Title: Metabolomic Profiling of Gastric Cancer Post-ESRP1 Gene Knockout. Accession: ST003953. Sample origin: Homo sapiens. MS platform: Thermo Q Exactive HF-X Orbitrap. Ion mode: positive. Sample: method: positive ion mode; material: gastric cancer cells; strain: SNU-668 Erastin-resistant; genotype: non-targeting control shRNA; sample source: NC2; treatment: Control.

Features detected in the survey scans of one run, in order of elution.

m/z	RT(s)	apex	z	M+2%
88.1125	338	1.3e7	1	-
147.0500	338	1.0e7	-	-
140.0555	338	8.3e6	1	-
188.0765	338	7.6e6	1	-
178.0477	338	3.8e6	-	-
261.0300	338	3.4e6	-	-
91.0451	338	3.4e6	-	-
130.0405	338	1.5e6	-	-
170.0744	338	1.2e6	-	-
143.0483	338	9.9e5	-	-
287.0449	338	8.4e5	-	-
104.0613	338	4.2e6	-	-
84.0118	338	3.5e6	-	-
159.0168	338	3.2e6	-	-
119.0554	338	2.6e6	-	-
190.0975	338	2.4e6	-	-
154.9900	338	8.6e5	-	-
256.0510	338	8.4e5	-	-
223.9886	339	3.2e6	-	-
84.0380	339	2.3e6	-	-
113.0762	339	1.7e6	-	-
262.0312	339	1.2e6	-	-
131.0373	339	1.1e6	-	-
257.9845	339	9.8e5	-	-
200.9728	339	9.7e5	-	-
149.0426	339	8.7e5	-	-
129.0396	339	6.4e6	-	-
267.0123	339	3.7e6	-	-
168.0503	339	3.2e6	-	-
103.1313	340	2.8e6	-	-
119.9877	340	1.7e6	-	-
151.0423	340	1.4e6	-	-
112.5660	340	1.1e6	-	-
276.0143	340	5.9e6	-	-
117.9906	340	3.7e6	-	-
233.9677	340	1.6e6	-	-
207.1074	340	1.4e6	-	-
74.0969	340	1.1e6	-	-
179.1126	340	9.9e5	-	-
301.1403	340	9.5e5	-	-
271.9764	340	9.2e5	-	-
92.0432	340	8.8e5	-	-
74.0327	340	6.9e6	-	-
143.0719	340	4.4e6	-	-
161.1019	340	3.6e6	-	-
275.0181	340	2.9e6	-	-
266.0160	340	2.5e6	-	-
255.9872	340	1.8e6	-	-
245.1355	340	1.4e6	-	-
294.0493	340	1.1e6	-	-
140.0276	340	9.9e5	-	-
140.5258	340	9.5e5	-	-
160.0817	341	5.9e6	-	-
104.5596	341	5.5e6	-	-
231.9704	341	2.6e6	-	-
232.1210	341	1.5e6	-	-
101.0451	341	1.4e6	-	-
111.0122	341	1.3e6	-	-
83.0392	341	9.3e6	-	-
83.0150	341	3.2e6	-	-
159.0864	341	3.0e6	-	-
104.0626	341	2.7e6	-	-
243.0000	341	2.0e6	-	-
140.0248	341	1.1e6	-	-
223.0922	341	9.4e5	-	-
111.0204	341	8.6e5	-	-
293.0045	341	8.3e5	-	-
265.0150	342	9.2e6	-	-
74.5311	342	8.4e6	-	-
169.0456	342	7.0e6	1	18
164.0666	342	5.9e6	-	-
157.0582	342	4.5e6	-	-
104.0612	342	4.5e6	-	-
116.1435	342	4.4e6	-	-
95.5459	342	4.3e6	-	-
191.0944	342	3.5e6	-	-
331.2161	342	2.9e6	-	-
245.9584	342	8.6e5	-	-
284.0459	342	1.4e7	1	-
254.9863	342	6.6e6	-	-
144.0687	342	5.5e6	-	-
141.0507	342	5.2e6	-	-
82.5239	342	1.2e6	-	-
94.5471	343	1.4e7	-	-
303.0768	343	5.1e6	1	33
303.1771	343	2.2e6	-	-
83.5395	343	1.8e6	-	-
99.0294	343	1.6e6	-	-
282.0052	343	1.1e6	-	-
224.9896	343	1.0e6	-	-
179.0537	343	9.0e5	-	-
100.0247	343	1.3e7	-	-
274.0171	343	9.3e6	-	-
92.0529	343	2.8e6	-	-
130.1590	343	2.8e6	-	-
153.0392	343	2.1e6	-	-
243.9966	343	1.8e6	-	-
161.0140	343	1.7e6	-	-
88.0220	343	1.2e6	-	-
252.9984	343	9.5e5	-	-
103.0506	344	4.3e6	-	-
82.5515	344	1.2e6	-	-
167.9935	344	1.3e6	-	-
680.4124	344	1.2e6	-	-
218.1208	344	9.7e5	-	-
547.3316	345	2.1e6	-	-
243.1511	345	1.7e6	-	-
679.4100	345	1.2e6	-	-
604.3657	345	1.2e6	-	-
265.1641	345	1.7e6	-	-
309.1902	345	1.5e6	-	-
133.0859	345	1.4e6	-	-
459.2793	345	1.0e6	-	-
397.2425	345	1.0e6	-	-
441.2688	345	9.5e5	-	-
122.0577	345	9.0e5	-	-
177.1120	346	2.3e6	-	-
221.1381	346	2.0e6	-	-
199.1251	346	1.2e6	-	-
592.3579	346	1.2e6	-	-
614.3711	346	8.1e5	-	-
696.4266	346	9.0e5	-	-
345.2376	347	2.7e6	-	-
503.3056	347	1.4e6	-	-
353.2161	347	1.1e6	-	-
670.4064	347	1.1e6	-	-
595.3546	347	8.8e5	-	-
573.3459	347	8.3e5	-	-
89.0602	347	1.0e6	-	-
151.0296	348	8.6e5	-	-
331.2044	348	7.8e6	1	-
600.3619	348	1.3e6	-	-
277.0159	349	1.4e6	-	-
239.6500	349	1.2e6	-	-
626.3769	349	1.1e6	-	-
162.0793	349	8.7e5	-	-
640.2961	349	8.4e5	2	-
301.0362	349	1.5e6	-	-
278.0119	349	1.5e6	-	-
648.8929	349	1.2e6	-	-
166.0643	349	1.1e6	-	-
179.1127	349	9.7e5	-	-
97.0652	349	8.5e5	-	-
83.5364	350	1.5e7	-	-
187.1262	350	1.3e7	1	-
256.9836	350	3.6e6	1	-
293.0480	350	3.4e6	-	-
239.1487	350	2.3e6	-	-
636.3831	350	2.0e6	-	-
635.3837	350	1.9e6	-	-
170.0238	350	1.1e6	-	-
230.1234	350	9.3e6	-	-
74.0327	350	4.8e6	-	-
84.0952	350	2.8e6	-	-
184.1181	350	1.8e6	-	-
113.0762	350	1.0e6	-	-
194.0592	350	8.1e5	-	-
211.0925	351	1.4e7	1	16
203.0609	351	6.5e6	-	-
263.9885	351	5.2e6	-	-
168.0253	351	4.7e6	-	-
103.0507	351	4.3e6	-	-
104.0611	351	3.0e6	-	-
198.0848	351	2.2e6	-	-
210.1280	351	1.8e6	-	-
209.0518	351	1.2e6	-	-
139.0281	351	1.2e6	-	-
92.5416	351	9.0e5	-	-
114.5586	351	8.2e5	-	-
239.1257	351	8.2e5	-	-
285.0166	351	2.0e6	-	-
181.1070	351	1.5e6	-	-
266.9868	351	1.3e6	-	-
291.0074	351	1.2e6	-	-
152.0321	351	1.2e6	-	-
109.1014	351	1.0e6	-	-
88.0220	351	9.8e5	-	-
192.0616	352	4.5e6	-	-
283.0193	352	1.6e6	-	-
111.0122	352	1.1e6	-	-
216.1593	352	1.0e6	-	-
141.9586	352	8.4e5	-	-
141.0063	352	1.3e7	1	44
202.1286	352	8.6e6	1	16
160.0373	352	8.0e6	-	-
138.0273	352	7.3e6	-	-
103.1120	352	6.7e6	-	-
220.0946	352	6.1e6	-	-
162.0344	352	3.8e6	-	-
228.0826	352	1.6e6	-	-
189.0775	352	1.1e6	-	-
170.1066	352	8.5e5	-	-
74.0329	353	4.7e6	-	-
244.9577	353	3.1e6	1	92
185.0953	353	2.6e6	-	-
340.2589	353	2.8e6	-	-
102.5531	353	2.4e6	-	-
227.1750	353	2.3e6	-	-
249.1545	353	1.0e6	-	-
248.9521	353	9.8e5	-	-
